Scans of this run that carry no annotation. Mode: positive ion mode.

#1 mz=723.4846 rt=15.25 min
439.2043[5]
495.2660[24]
496.2693[6]
551.3280[22]
552.3328[8]
607.3883[14]
608.3920[5]
663.4547[8]
664.4570[3]
685.4350[100]
686.4385[21]

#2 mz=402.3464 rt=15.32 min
136.0538[34]
137.0576[95]
138.0675[28]
147.1178[16]
150.0669[15]
163.0758[16]
177.0899[100]
191.1419[30]
262.0501[43]
271.1110[14]
278.0812[29]
342.0154[15]
352.6786[32]
402.3472[25]

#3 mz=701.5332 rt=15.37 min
121.1044[3]
125.0214[3]
184.0718[4]
323.2586[6]
324.2608[4]
401.2644[100]
402.2673[21]
403.2807[4]
599.4928[3]
641.5112[4]
698.4725[3]
698.5388[14]
699.5450[7]
701.5314[67]

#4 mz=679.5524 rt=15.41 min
301.2518[13]
319.2648[6]
357.2806[6]
358.2823[12]
439.2045[29]
495.2663[100]
496.2684[25]
551.3285[89]
552.3298[31]
607.3959[48]
608.3972[25]
663.4537[21]
664.4534[12]
677.5040[13]

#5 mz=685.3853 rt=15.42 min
685.4346[100]

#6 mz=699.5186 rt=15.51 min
321.2372[68]
322.2485[12]
401.2654[100]
402.2683[15]
403.2792[11]
415.2346[12]
495.2675[11]
513.2391[9]
569.3026[18]
627.3781[9]
671.3830[47]
696.5308[13]
697.5369[19]
699.5175[88]

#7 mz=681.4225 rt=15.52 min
439.2038[26]
481.2158[24]
495.2653[100]
496.2685[38]
513.2406[45]
514.2462[15]
537.2757[23]
551.3293[74]
552.3331[28]
569.3020[37]
607.3919[53]
608.3970[18]
625.3616[19]
663.4535[24]

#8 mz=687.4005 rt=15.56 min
685.4354[100]

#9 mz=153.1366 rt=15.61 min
98.0834[6]
111.0924[11]
123.0889[6]
125.1071[9]
135.0911[5]
153.1378[100]

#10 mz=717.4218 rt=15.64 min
402.2917[16]
416.3089[12]
481.2455[10]
497.2767[30]
498.2751[8]
669.4045[100]
670.4062[59]
671.4187[14]
687.4077[16]
702.4009[96]
703.4052[55]
704.4072[10]
715.5413[8]
717.4258[19]

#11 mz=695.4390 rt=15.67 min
347.1432[11]
423.1731[19]
453.1776[18]
479.2333[57]
480.2407[12]
509.2441[16]
527.2560[9]
535.2953[100]
536.3015[33]
591.3586[79]
592.3616[32]
647.4251[56]
648.4218[24]
649.4226[12]

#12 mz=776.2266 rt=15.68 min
223.0620[41]
225.0447[28]
281.0473[14]
285.0102[24]
297.0869[13]
299.0621[76]
300.0584[12]
355.0684[100]
356.0690[37]
357.0645[14]
359.0266[46]
361.0283[10]
371.0970[20]
429.0888[19]

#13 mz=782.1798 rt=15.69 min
184.0697[16]
225.0627[9]
285.0100[8]
287.0089[7]
299.0625[11]
300.0668[9]
355.0699[10]
356.0717[12]
357.0686[25]
359.0420[8]
361.0307[10]
363.0227[8]
430.0879[8]
782.1873[100]

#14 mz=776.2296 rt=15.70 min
223.0637[46]
225.0430[20]
281.0510[14]
285.0098[33]
299.0623[57]
341.0169[11]
355.0702[100]
356.0717[35]
357.0684[18]
359.0283[46]
360.0326[12]
371.1002[23]
429.0845[18]
430.0883[10]

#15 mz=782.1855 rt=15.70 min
223.0646[7]
287.0118[5]
299.0583[5]
301.0569[6]
355.0688[7]
356.0690[7]
357.0722[16]
358.0688[10]
359.0280[4]
361.0295[7]
363.0237[4]
373.1083[6]
431.0863[7]
782.1895[100]

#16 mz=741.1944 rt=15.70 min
149.0443[30]
167.0572[28]
225.0411[29]
239.0928[34]
299.0617[100]
344.9772[26]
355.0690[24]
359.0276[36]
360.0315[27]
583.3147[24]
591.3497[22]
647.4210[30]
648.4231[23]
739.5505[66]

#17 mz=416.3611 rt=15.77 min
119.0848[4]
135.0815[3]
149.0944[3]
150.0668[18]
151.0750[100]
152.0791[11]
163.1088[3]
164.0791[6]
177.0887[4]
191.0759[3]
191.1052[20]
192.1069[3]
205.1259[4]
416.3589[18]

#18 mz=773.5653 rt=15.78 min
184.0729[7]
223.0645[16]
225.0396[6]
277.1755[6]
281.0489[6]
285.0161[7]
299.0642[8]
355.0682[23]
359.0286[18]
371.0938[8]
415.2827[15]
429.0797[7]
771.5188[6]
773.5702[100]

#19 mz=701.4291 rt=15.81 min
93.0689[4]
113.0594[3]
195.0624[4]
425.2129[3]
497.2899[3]
569.3101[4]
575.5068[5]
641.5140[4]
643.5239[10]
671.3680[9]
672.4005[4]
685.3967[3]
699.5192[7]
701.4271[100]

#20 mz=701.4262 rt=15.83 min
91.0553[1]
184.0720[2]
255.1077[1]
399.1870[1]
483.2271[1]
571.3118[1]
577.4991[1]
643.5256[1]
670.9633[1]
671.3965[2]
672.4073[1]
699.4077[1]
699.5282[1]
701.4299[100]

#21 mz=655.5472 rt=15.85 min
113.0605[19]
174.9956[5]
277.2523[100]
278.2539[30]
279.2671[6]
295.2641[83]
313.1906[6]
653.3340[6]

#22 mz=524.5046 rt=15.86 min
93.0704[4]
193.0818[6]
197.0818[6]
223.0832[4]
225.0774[5]
252.2669[16]
264.2682[100]
265.2742[11]
282.2754[9]
293.1711[4]

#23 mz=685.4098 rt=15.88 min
123.0397[71]
134.9805[47]
309.2562[100]
573.4837[48]
683.5248[90]

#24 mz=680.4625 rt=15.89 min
377.2659[40]
401.2671[28]
437.1871[25]
439.2060[48]
493.2507[46]
495.2648[84]
496.2679[31]
511.2615[100]
512.2604[32]
549.3136[74]
551.3282[48]
567.3264[33]
605.3757[57]
607.3879[39]

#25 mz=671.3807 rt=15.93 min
201.1615[4]
309.2415[8]
339.2645[3]
414.3047[4]
415.3062[5]
612.4996[3]
671.3810[100]

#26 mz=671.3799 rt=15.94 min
111.1174[1]
139.1102[1]
243.1719[2]
277.2559[1]
309.2419[2]
321.2558[2]
339.2270[1]
414.3035[3]
415.3028[2]
611.4926[1]
668.2177[1]
669.3914[1]
669.4989[1]
671.3828[100]

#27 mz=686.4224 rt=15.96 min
134.9837[39]
195.1023[32]
221.1072[33]
683.5454[100]
684.4519[32]
684.5278[47]

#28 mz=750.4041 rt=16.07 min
161.1308[3]
169.0493[3]
184.0740[3]
475.2286[4]
628.4524[4]
653.3138[3]
709.2924[4]
709.3776[100]
710.3827[35]
711.3828[49]
712.3099[4]
712.3868[15]
748.5400[3]

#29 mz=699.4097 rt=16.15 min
99.0844[3]
115.9638[3]
153.0834[3]
209.0803[4]
223.0934[3]
282.1393[3]
419.2571[5]
438.2623[4]
555.2408[3]
629.4729[7]
639.5066[3]
696.5243[3]
697.5320[22]
699.4120[100]

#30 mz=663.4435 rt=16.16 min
123.0432[4]
383.1367[15]
439.2024[42]
440.2060[13]
495.1846[3]
495.2669[100]
496.2660[22]
497.2728[6]
551.3292[56]
552.3321[17]
553.3451[5]
607.3908[25]
608.3899[9]
663.4467[9]

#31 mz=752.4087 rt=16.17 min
693.3574[3]
709.3782[100]
710.3846[43]
711.3804[52]
712.3801[19]
713.3939[4]
750.4061[3]

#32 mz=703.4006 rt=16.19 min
483.2224[24]
632.3093[5]
645.3691[8]
646.3680[6]
671.2961[5]
671.3826[96]
672.3843[44]
673.3820[14]
685.3979[12]
686.3978[6]
699.4266[5]
700.2804[5]
700.4203[45]
701.4303[100]

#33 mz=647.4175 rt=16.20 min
346.1519[7]
347.1796[12]
423.1673[15]
441.2795[12]
479.2316[42]
480.2322[17]
481.2104[10]
535.2980[100]
536.3009[28]
537.3074[20]
591.3591[76]
592.3647[56]
593.3668[7]
647.4235[72]

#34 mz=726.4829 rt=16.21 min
535.2945[6]
591.3653[8]
592.3657[3]
647.4214[22]
648.4235[8]
685.4357[100]
686.4392[50]
687.4427[12]
726.4749[3]

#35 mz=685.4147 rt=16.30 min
134.9849[57]
193.0856[25]
213.0064[24]
402.2714[42]
404.2883[28]
423.2167[25]
571.4783[28]
572.4738[25]
622.4922[30]
669.4912[59]
682.5281[42]
683.4489[26]
683.5189[97]
683.5540[100]

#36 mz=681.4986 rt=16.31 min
107.0820[15]
401.2664[100]
402.2652[23]
403.2773[16]
439.1945[18]
495.2629[63]
496.2583[38]
511.2653[15]
551.3282[67]
605.3753[16]
607.4010[32]
608.3869[30]
663.4579[25]
664.4528[16]

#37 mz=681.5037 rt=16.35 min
125.0223[4]
401.2664[100]
402.2707[22]
403.2736[3]
439.2078[3]
495.2672[7]
513.2373[2]
551.3209[6]
552.3419[2]
607.3777[4]
608.3953[2]
621.4763[2]
681.5087[61]

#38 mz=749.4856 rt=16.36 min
148.9944[9]
181.0844[4]
401.2648[80]
402.2648[19]
403.2754[4]
621.4791[5]
681.5044[100]
682.5074[39]
683.5158[11]
693.3584[3]
709.3783[65]
710.3868[29]
711.3768[19]
747.5045[4]

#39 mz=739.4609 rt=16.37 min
401.2644[70]
402.2739[16]
591.3627[6]
647.4172[5]
681.5077[100]
682.5094[51]
683.5082[10]
737.4813[8]
737.5568[8]

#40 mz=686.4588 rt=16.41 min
93.0719[49]
215.1760[61]
323.2663[100]
324.2516[48]
385.2675[52]
386.2449[51]
403.2779[65]
574.4850[56]
621.4921[81]
625.4952[60]
683.5031[82]
683.5635[76]
684.4869[53]
684.5353[81]

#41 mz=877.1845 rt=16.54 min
136.9977[6]
211.0199[5]
359.0536[22]
433.0737[23]
434.0747[7]
435.0731[6]
467.0993[20]
468.1024[10]
469.0866[12]
541.1246[100]
542.1229[34]
543.1152[39]
544.1179[9]
615.1432[13]

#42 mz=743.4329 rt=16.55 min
223.0855[4]
321.1323[5]
377.2671[5]
383.1983[7]
647.4294[5]
685.5370[4]
702.3901[14]
740.5486[18]
741.4507[13]
741.5644[5]
743.4397[100]

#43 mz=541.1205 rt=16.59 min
207.0955[6]
223.0954[7]
227.0371[5]
239.0890[10]
256.2608[25]
257.2647[6]
264.2700[16]
281.0501[10]
283.2598[8]
284.3073[10]
311.2908[14]
346.9717[5]
538.3143[7]
541.1230[100]

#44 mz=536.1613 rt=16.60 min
149.0494[13]
167.0542[37]
281.0515[20]
282.2830[13]
299.0617[100]
300.0603[21]
318.7939[15]
336.7991[14]
344.9699[18]
363.7841[12]
381.8051[15]
408.7917[13]
415.8073[12]
426.7999[18]

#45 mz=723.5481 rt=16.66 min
361.2699[11]
437.1895[4]
445.2899[40]
446.3011[7]
495.2272[4]
495.2737[5]
551.3336[9]
607.3856[5]
617.4609[3]
664.5360[5]
685.4340[100]
686.4348[31]
721.6040[4]
723.5521[59]

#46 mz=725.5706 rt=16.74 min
363.2882[2]
495.2831[2]
599.5070[3]
657.5092[4]
685.4327[100]
686.4386[50]
687.4410[7]
723.5472[9]
725.5680[46]

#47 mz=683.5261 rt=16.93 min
123.0405[9]
311.1396[7]
341.2520[7]
401.2652[86]
402.2348[11]
402.2710[38]
403.2802[23]
439.2003[7]
549.4882[6]
608.4022[7]
623.4887[16]
624.4949[6]
681.3586[6]
683.5224[100]

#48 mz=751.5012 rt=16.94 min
175.0363[4]
325.2221[4]
401.2626[61]
402.2743[10]
403.2788[12]
623.4813[5]
624.5137[4]
683.5231[100]
684.4435[5]
684.5244[58]
685.5325[10]
686.5355[5]
709.3863[12]
711.3835[7]

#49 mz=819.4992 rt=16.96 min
123.0403[5]
125.0306[5]
173.0127[5]
263.0979[6]
401.2643[54]
402.2632[14]
403.2711[6]
683.5197[100]
684.5223[34]
685.4398[11]
685.5226[7]

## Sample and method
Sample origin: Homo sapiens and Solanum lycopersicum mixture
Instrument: maXis
Material: mixture of human serum (NIST SRM 1950), human fecal extracts and tomato seedling extract
Extract: 70/30 methanol/water, SPE Oasis HLB
Serum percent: 40
Title: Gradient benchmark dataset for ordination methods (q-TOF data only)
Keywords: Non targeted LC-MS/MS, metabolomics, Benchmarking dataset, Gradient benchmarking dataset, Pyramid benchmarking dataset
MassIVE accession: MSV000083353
